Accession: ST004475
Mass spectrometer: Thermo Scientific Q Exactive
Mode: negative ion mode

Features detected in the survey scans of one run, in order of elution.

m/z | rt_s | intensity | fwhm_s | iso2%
134.895 | 563 | 3.8e5 | 10 | -
141.070 | 563 | 2.0e5 | 3 | -
114.934 | 563 | 1.5e5 | 9 | -
115.921 | 563 | 1.4e5 | 8 | -
410.563 | 563 | 1.3e5 | 6 | -
171.911 | 563 | 8.2e4 | 8 | -
580.030 | 563 | 8.0e4 | 8 | -
118.927 | 563 | 7.3e4 | 9 | -
174.988 | 563 | 6.5e4 | 4 | -
216.854 | 563 | 6.0e4 | 4 | -
174.934 | 563 | 5.7e4 | 10 | -
135.895 | 563 | 4.7e4 | 10 | -
432.558 | 563 | 4.7e4 | 4 | -
83.049 | 563 | 4.5e4 | 16 | -
198.017 | 563 | 4.0e4 | 12 | -
209.030 | 563 | 3.6e4 | 5 | -
163.025 | 563 | 3.5e4 | 7 | -
196.976 | 564 | 2.5e5 | 6 | -
266.900 | 564 | 1.7e5 | 3 | -
290.945 | 564 | 9.6e4 | 5 | -
532.840 | 564 | 4.7e4 | 5 | -
219.012 | 564 | 2.5e5 | 8 | -
284.911 | 564 | 2.0e5 | 4 | -
296.820 | 564 | 1.7e5 | 4 | -
184.955 | 564 | 1.0e5 | 4 | -
152.986 | 564 | 5.1e4 | 6 | -
226.830 | 564 | 4.5e4 | 5 | -
282.963 | 565 | 8.6e4 | 11 | -
218.015 | 565 | 7.1e4 | 5 | -
176.926 | 566 | 8.7e4 | 4 | -
78.981 | 566 | 2.4e5 | 5 | -
187.996 | 566 | 1.1e5 | 10 | -
523.999 | 566 | 6.7e4 | 9 | -
210.992 | 566 | 5.0e4 | 8 | -
97.976 | 566 | 4.7e4 | 12 | -
179.884 | 566 | 4.6e4 | 7 | -
194.900 | 567 | 2.7e5 | 11 | -
294.872 | 567 | 7.3e4 | 9 | -
186.965 | 567 | 7.3e4 | 16 | -
500.972 | 567 | 5.4e4 | 6 | -
148.906 | 567 | 1.2e5 | 20 | -
608.836 | 567 | 8.0e4 | 17 | -
175.946 | 567 | 4.1e4 | 10 | -
78.951 | 567 | 3.7e4 | 3 | -
178.884 | 568 | 3.4e5 | 11 | -
198.893 | 568 | 1.4e5 | 11 | -
295.986 | 568 | 1.1e5 | 25 | -
196.984 | 568 | 5.4e4 | 9 | -
78.951 | 568 | 4.2e4 | 6 | -
300.909 | 568 | 4.2e4 | 7 | -
386.974 | 568 | 4.1e4 | 10 | -
159.965 | 568 | 3.8e5 | 65 | -
80.963 | 568 | 3.8e5 | 18 | -
140.977 | 568 | 2.1e5 | 21 | -
177.011 | 568 | 1.0e5 | 3 | -
706.812 | 568 | 5.1e4 | 13 | -
122.966 | 568 | 4.0e4 | 7 | -
97.974 | 569 | 2.2e5 | 17 | -
232.902 | 569 | 5.6e4 | 19 | -
288.997 | 569 | 5.5e4 | 12 | -
362.051 | 569 | 5.0e4 | 9 | -
414.846 | 569 | 4.9e4 | 15 | -
293.082 | 569 | 3.7e4 | 5 | -
412.882 | 570 | 3.9e5 | 19 | -
198.918 | 570 | 3.4e5 | 7 | -
488.877 | 570 | 3.3e5 | 14 | -
334.880 | 570 | 9.9e4 | 18 | -
512.822 | 570 | 9.3e4 | 13 | -
202.932 | 570 | 8.6e4 | 13 | -
610.799 | 570 | 7.4e4 | 13 | -
425.081 | 570 | 7.3e4 | 11 | -
644.907 | 570 | 6.4e4 | 16 | -
742.883 | 570 | 4.3e4 | 11 | -
312.172 | 570 | 3.7e4 | 18 | -
495.866 | 570 | 3.7e4 | 6 | -
586.854 | 570 | 1.6e5 | 10 | -
198.983 | 570 | 6.7e4 | 24 | -
546.930 | 570 | 3.6e4 | 9 | -
392.905 | 571 | 3.7e4 | 13 | -
198.918 | 571 | 3.0e5 | 13 | -
398.886 | 571 | 1.3e5 | 15 | -
139.980 | 571 | 6.3e4 | 12 | -
684.831 | 571 | 5.5e4 | 7 | -
220.943 | 571 | 4.8e4 | 19 | -
136.863 | 571 | 3.7e4 | 12 | -
496.863 | 572 | 9.8e4 | 13 | -
99.007 | 572 | 7.6e4 | 3 | -
194.860 | 572 | 1.7e5 | 14 | -
116.983 | 572 | 5.1e4 | 13 | -
132.946 | 572 | 4.9e4 | 14 | -
236.903 | 572 | 4.8e4 | 16 | -
194.937 | 573 | 3.8e5 | 19 | -
177.012 | 573 | 1.1e5 | 10 | -
289.115 | 573 | 5.8e4 | 13 | -
195.034 | 574 | 2.0e5 | 9 | -
510.859 | 574 | 1.5e5 | 19 | -
294.928 | 574 | 1.1e5 | 13 | -
138.980 | 574 | 8.6e4 | 16 | -
293.084 | 574 | 3.7e4 | 13 | -
278.950 | 574 | 3.8e4 | 10 | -
79.963 | 575 | 5.3e4 | 17 | -
397.890 | 575 | 3.6e4 | 15 | -
174.988 | 575 | 4.3e4 | 6 | -
224.803 | 575 | 3.8e4 | 11 | -
176.861 | 576 | 9.2e4 | 13 | -
87.009 | 577 | 2.4e5 | 5 | -
98.956 | 577 | 1.1e5 | 22 | -
78.981 | 578 | 3.1e5 | 14 | -
179.038 | 578 | 1.9e5 | 5 | -
630.818 | 578 | 4.5e4 | 6 | -
280.910 | 578 | 3.6e4 | 16 | -
136.863 | 579 | 5.1e4 | 6 | -
135.971 | 579 | 4.4e4 | 32 | -
99.006 | 579 | 8.2e4 | 5 | -
140.964 | 580 | 1.7e5 | 11 | -
211.001 | 580 | 5.6e4 | 12 | -
323.029 | 580 | 4.5e4 | 6 | -
96.939 | 581 | 2.1e5 | 3 | -
601.008 | 581 | 4.4e4 | 4 | -
141.071 | 581 | 1.7e5 | 4 | -
113.025 | 581 | 1.4e5 | 7 | -
289.512 | 581 | 9.8e4 | 6 | -
175.025 | 581 | 8.4e4 | 6 | -
297.153 | 581 | 7.0e4 | 155 | -
356.999 | 581 | 4.8e4 | 6 | -
262.032 | 582 | 4.9e4 | 5 | -
87.009 | 583 | 2.8e5 | 6 | -
259.022 | 583 | 2.7e5 | 8 | -
265.042 | 583 | 1.1e5 | 8 | -
292.915 | 583 | 5.9e4 | 11 | -
119.017 | 584 | 3.0e5 | 9 | -
140.963 | 584 | 1.6e5 | 5 | -
254.959 | 584 | 1.4e5 | 13 | -
505.622 | 584 | 5.0e4 | 8 | -
138.971 | 584 | 4.8e4 | 42 | -
723.924 | 584 | 3.9e4 | 10 | -
312.464 | 585 | 7.7e4 | 9 | -
506.351 | 585 | 5.9e4 | 10 | -
87.009 | 585 | 3.0e5 | 4 | -
263.475 | 585 | 1.3e5 | 10 | -
252.992 | 585 | 5.6e4 | 4 | -
78.937 | 586 | 2.6e5 | 2 | -
194.860 | 586 | 5.2e4 | 13 | -
505.628 | 586 | 4.2e4 | 5 | -
293.486 | 587 | 9.8e4 | 10 | -
701.942 | 587 | 7.4e4 | 9 | -
527.970 | 587 | 2.2e5 | 10 | -
587.979 | 587 | 5.6e4 | 9 | -
625.947 | 588 | 8.3e4 | 10 | -
370.979 | 589 | 1.3e5 | 8 | -
252.992 | 589 | 4.8e4 | 4 | -
402.011 | 590 | 1.2e5 | 9 | -
105.955 | 590 | 6.2e4 | 4 | -
141.071 | 591 | 1.8e5 | 4 | -
83.049 | 591 | 4.4e4 | 27 | -
96.940 | 594 | 2.4e5 | 6 | -
164.021 | 595 | 6.3e4 | 31 | -
434.864 | 595 | 5.7e4 | 20 | -
83.001 | 597 | 4.2e4 | 23 | -
140.964 | 597 | 1.8e5 | 5 | -
78.981 | 597 | 1.6e5 | 11 | -
336.887 | 598 | 7.9e4 | 45 | -
140.963 | 599 | 1.9e5 | 5 | -
181.135 | 600 | 4.0e4 | 170 | -
140.963 | 601 | 2.0e5 | 3 | -
254.913 | 601 | 1.3e5 | 50 | -
190.936 | 601 | 8.5e4 | 16 | -
294.993 | 602 | 1.2e5 | 29 | -
217.016 | 602 | 1.1e5 | 40 | -
136.863 | 602 | 4.1e4 | 4 | -
122.033 | 602 | 1.9e5 | 40 | -
78.936 | 603 | 1.3e5 | 2 | -
337.040 | 603 | 7.5e4 | 34 | -
140.964 | 604 | 1.8e5 | 3 | -
105.955 | 604 | 5.8e4 | 17 | -
442.017 | 605 | 1.1e5 | 14 | -
475.989 | 605 | 7.6e4 | 23 | -
78.936 | 606 | 1.3e5 | 6 | -
140.963 | 606 | 2.0e5 | 5 | -
112.012 | 606 | 4.0e4 | 29 | -
136.863 | 607 | 4.1e4 | 13 | -
97.000 | 608 | 6.5e4 | 3 | -
378.013 | 609 | 1.2e5 | 22 | -
259.022 | 609 | 5.7e4 | 12 | -
399.994 | 609 | 4.9e4 | 28 | -
105.955 | 609 | 5.9e4 | 13 | -
241.961 | 609 | 4.4e4 | 9 | -
281.039 | 609 | 4.1e4 | 22 | -
387.117 | 609 | 3.6e4 | 11 | -
96.961 | 611 | 2.7e5 | 5 | -
122.985 | 611 | 1.5e5 | 28 | -
169.046 | 611 | 1.4e5 | 28 | -
141.070 | 611 | 2.0e5 | 13 | -
191.104 | 611 | 8.4e4 | 14 | -
242.200 | 611 | 5.0e4 | 19 | -
168.113 | 611 | 3.5e4 | 22 | -
240.977 | 612 | 7.8e4 | 11 | -
92.034 | 612 | 4.4e4 | 15 | -
96.939 | 613 | 3.3e5 | 5 | -
402.995 | 613 | 2.0e5 | 12 | -
